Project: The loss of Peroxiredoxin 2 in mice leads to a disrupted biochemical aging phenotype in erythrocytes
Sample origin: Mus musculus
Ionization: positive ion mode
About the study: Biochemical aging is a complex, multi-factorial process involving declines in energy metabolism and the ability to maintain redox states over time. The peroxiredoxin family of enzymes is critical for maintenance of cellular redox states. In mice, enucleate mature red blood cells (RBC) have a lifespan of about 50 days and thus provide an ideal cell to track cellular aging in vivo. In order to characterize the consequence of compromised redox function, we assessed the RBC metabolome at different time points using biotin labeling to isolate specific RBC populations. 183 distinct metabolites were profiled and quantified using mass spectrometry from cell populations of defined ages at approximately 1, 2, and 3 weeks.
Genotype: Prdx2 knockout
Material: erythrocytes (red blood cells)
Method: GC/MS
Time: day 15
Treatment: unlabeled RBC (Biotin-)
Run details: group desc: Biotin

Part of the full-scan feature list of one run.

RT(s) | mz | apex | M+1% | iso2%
345 | 202.2 | 1.6e5 | - | -
345 | 131.2 | 7.3e4 | - | -
345 | 72.2 | 2.9e5 | - | -
345 | 174.2 | 1.3e5 | 9 | -
345 | 129.6 | 1.3e5 | - | -
345 | 341.1 | 8.2e4 | - | -
345 | 120.1 | 8.0e4 | - | -
345 | 59.1 | 7.3e4 | - | -
346 | 189.1 | 7.7e4 | - | -
347 | 146.7 | 2.2e5 | - | -
347 | 132.9 | 1.1e5 | - | -
347 | 212.2 | 1.0e5 | - | -
347 | 282.2 | 6.8e4 | - | -
348 | 170.1 | 8.3e4 | - | -
348 | 210.1 | 7.4e4 | - | -
348 | 255.2 | 6.4e4 | - | -
348 | 148.8 | 8.7e4 | - | -
348 | 280.8 | 7.6e4 | - | -
348 | 190.4 | 6.5e4 | - | -
349 | 149.2 | 8.9e4 | - | -
349 | 71.8 | 7.5e4 | - | -
350 | 146.2 | 9.7e4 | - | -
350 | 120.0 | 8.4e4 | - | -
350 | 191.2 | 1.8e5 | - | -
351 | 208.1 | 1.9e5 | - | -
351 | 72.1 | 1.6e5 | - | -
351 | 193.1 | 6.1e4 | - | -
351 | 281.2 | 1.5e5 | - | -
351 | 96.5 | 6.5e4 | - | -
353 | 206.5 | 1.4e5 | - | -
353 | 58.9 | 8.4e4 | - | -
354 | 209.0 | 1.0e5 | - | -
354 | 68.8 | 8.7e4 | - | -
355 | 146.6 | 1.2e5 | - | -
357 | 96.3 | 8.6e4 | - | -
357 | 188.2 | 8.0e4 | - | -
357 | 117.1 | 6.4e4 | - | -
357 | 267.1 | 6.4e4 | - | -
358 | 133.2 | 6.9e4 | - | -
358 | 281.3 | 7.4e4 | - | -
358 | 116.1 | 6.6e4 | - | -
359 | 280.8 | 7.8e4 | - | -
359 | 96.1 | 1.2e5 | - | -
360 | 149.1 | 7.1e4 | - | -
360 | 193.1 | 8.5e4 | - | -
360 | 341.0 | 8.1e4 | - | -
360 | 59.1 | 7.3e4 | - | -
360 | 95.5 | 6.7e4 | - | -
360 | 171.2 | 2.6e5 | - | -
360 | 146.1 | 2.3e5 | - | -
360 | 66.0 | 1.3e5 | - | -
360 | 131.1 | 1.1e5 | - | -
360 | 130.2 | 8.2e4 | - | -
360 | 77.9 | 7.0e4 | - | -
360 | 145.0 | 6.3e4 | - | -
361 | 74.1 | 1.7e5 | - | -
361 | 78.2 | 8.5e4 | - | -
361 | 188.3 | 7.7e4 | - | -
361 | 145.8 | 1.2e5 | - | -
361 | 146.5 | 2.2e5 | - | -
361 | 280.8 | 7.0e4 | - | -
361 | 120.1 | 6.7e4 | - | -
362 | 95.7 | 7.6e4 | - | -
362 | 325.0 | 6.5e4 | - | -
362 | 193.1 | 7.6e4 | 16 | -
362 | 191.2 | 1.8e5 | - | -
362 | 72.3 | 1.4e5 | - | -
362 | 163.2 | 8.6e4 | - | -
362 | 177.2 | 8.3e4 | - | -
362 | 133.0 | 8.1e4 | - | -
362 | 105.0 | 8.0e4 | - | -
362 | 206.3 | 6.7e4 | - | -
362 | 88.9 | 6.2e4 | - | -
362 | 192.2 | 2.3e5 | - | -
362 | 179.2 | 9.9e4 | 20 | 18
363 | 209.1 | 9.8e4 | - | -
363 | 93.3 | 7.7e4 | - | -
363 | 188.2 | 6.8e4 | - | -
363 | 120.2 | 8.0e4 | - | -
363 | 149.2 | 6.1e4 | - | -
363 | 205.8 | 9.3e4 | - | -
363 | 280.9 | 8.7e4 | 23 | -
364 | 206.5 | 1.7e5 | - | -
364 | 72.1 | 1.2e5 | - | -
365 | 72.3 | 1.3e5 | - | -
365 | 282.2 | 6.2e4 | - | -
366 | 281.1 | 1.2e5 | - | -
366 | 188.1 | 7.4e4 | - | -
366 | 96.2 | 7.3e4 | - | -
367 | 341.1 | 7.1e4 | - | -
367 | 206.3 | 1.4e5 | - | -
368 | 100.1 | 2.4e5 | - | -
368 | 143.2 | 9.3e4 | - | -
368 | 70.0 | 9.2e4 | - | -
368 | 130.3 | 7.8e4 | - | -
368 | 160.0 | 7.1e4 | - | -
369 | 122.1 | 6.3e4 | - | -
369 | 201.3 | 6.3e4 | - | -
370 | 174.1 | 2.3e5 | - | -
370 | 169.0 | 9.2e4 | - | -
370 | 96.3 | 6.9e4 | - | -
371 | 188.3 | 2.2e5 | - | -
371 | 220.1 | 1.3e5 | - | -
371 | 252.1 | 7.9e4 | - | -
371 | 309.5 | 2.2e5 | - | -
371 | 254.2 | 2.1e5 | - | -
371 | 239.1 | 2.1e5 | 22 | 16
371 | 220.5 | 2.0e5 | - | -
371 | 203.6 | 1.9e5 | - | -
371 | 287.5 | 1.8e5 | - | -
371 | 129.9 | 1.5e5 | - | -
371 | 219.2 | 1.3e5 | - | -
371 | 278.7 | 1.1e5 | - | -
371 | 305.1 | 1.1e5 | - | -
371 | 265.7 | 1.1e5 | - | -
371 | 289.7 | 1.0e5 | - | -
371 | 88.1 | 9.9e4 | - | -
371 | 85.8 | 9.7e4 | - | -
371 | 286.8 | 9.6e4 | - | -
371 | 97.2 | 8.1e4 | - | -
371 | 186.0 | 6.6e4 | - | -
371 | 64.2 | 6.3e4 | - | -
371 | 90.0 | 3.0e5 | - | -
371 | 176.2 | 2.9e5 | - | -
371 | 79.1 | 2.9e5 | - | -
371 | 149.9 | 2.8e5 | - | -
371 | 291.2 | 2.8e5 | - | -
371 | 166.0 | 2.8e5 | - | -
371 | 101.0 | 2.6e5 | - | -
371 | 129.5 | 2.4e5 | - | -
371 | 56.1 | 2.3e5 | - | -
371 | 85.1 | 2.2e5 | - | -
371 | 279.3 | 2.1e5 | - | -
371 | 113.1 | 2.0e5 | - | -
371 | 289.1 | 1.8e5 | - | -
371 | 144.2 | 1.8e5 | - | -
371 | 266.3 | 1.7e5 | - | -
371 | 69.0 | 1.6e5 | - | -
371 | 308.7 | 1.5e5 | - | -
371 | 51.2 | 1.4e5 | - | -
371 | 175.2 | 1.4e5 | - | -
371 | 202.2 | 1.4e5 | - | -
371 | 229.1 | 1.3e5 | 16 | -
371 | 66.1 | 1.2e5 | - | -
371 | 256.1 | 1.2e5 | - | -
371 | 84.1 | 1.1e5 | - | -
371 | 83.1 | 1.1e5 | - | -
371 | 186.7 | 1.1e5 | - | -
371 | 99.1 | 9.9e4 | - | -
371 | 142.9 | 9.8e4 | - | -
371 | 86.2 | 9.5e4 | - | -
371 | 98.1 | 9.3e4 | - | -
371 | 52.1 | 7.2e4 | - | -
371 | 257.1 | 7.2e4 | - | -
371 | 238.3 | 6.9e4 | - | -
371 | 80.2 | 6.3e4 | - | -
371 | 96.8 | 6.2e4 | - | -
372 | 187.8 | 2.5e5 | - | -
372 | 106.1 | 2.3e5 | - | -
372 | 129.0 | 2.1e5 | - | -
372 | 202.8 | 1.9e5 | - | -
372 | 160.9 | 1.7e5 | - | -
372 | 112.3 | 1.0e5 | - | -
372 | 53.1 | 9.2e4 | - | -
372 | 96.0 | 8.6e4 | - | -
372 | 66.9 | 8.4e4 | - | -
372 | 277.1 | 8.2e4 | - | -
372 | 109.1 | 6.5e4 | - | -
372 | 50.5 | 6.3e4 | - | -
372 | 69.2 | 1.5e5 | - | -
372 | 218.3 | 1.0e5 | - | -
372 | 159.2 | 7.9e4 | - | -
373 | 56.2 | 2.0e5 | - | -
373 | 160.2 | 2.3e5 | - | -
373 | 128.2 | 2.3e5 | - | -
373 | 127.1 | 1.2e5 | - | -
373 | 141.2 | 6.3e4 | - | -
374 | 127.8 | 2.5e5 | - | -
374 | 206.6 | 1.6e5 | - | -
374 | 144.2 | 1.2e5 | - | -
374 | 100.0 | 2.2e5 | 15 | -
374 | 132.7 | 8.1e4 | - | -
374 | 159.8 | 7.4e4 | - | -
375 | 119.9 | 6.3e4 | - | -
375 | 297.7 | 7.0e4 | - | -
376 | 282.0 | 8.1e4 | - | -
377 | 267.1 | 7.4e4 | - | -
377 | 120.1 | 6.2e4 | - | -
377 | 208.9 | 6.7e4 | - | -
377 | 281.1 | 1.1e5 | - | -
378 | 84.1 | 6.8e4 | - | -
378 | 300.3 | 8.2e4 | - | -
379 | 206.6 | 1.8e5 | - | -
379 | 146.0 | 6.9e4 | - | -
380 | 74.3 | 1.0e5 | - | -
381 | 192.1 | 7.4e4 | - | -
382 | 281.4 | 9.2e4 | - | -
382 | 206.5 | 1.9e5 | - | -
383 | 158.2 | 2.0e5 | - | -
383 | 205.9 | 6.7e4 | - | -
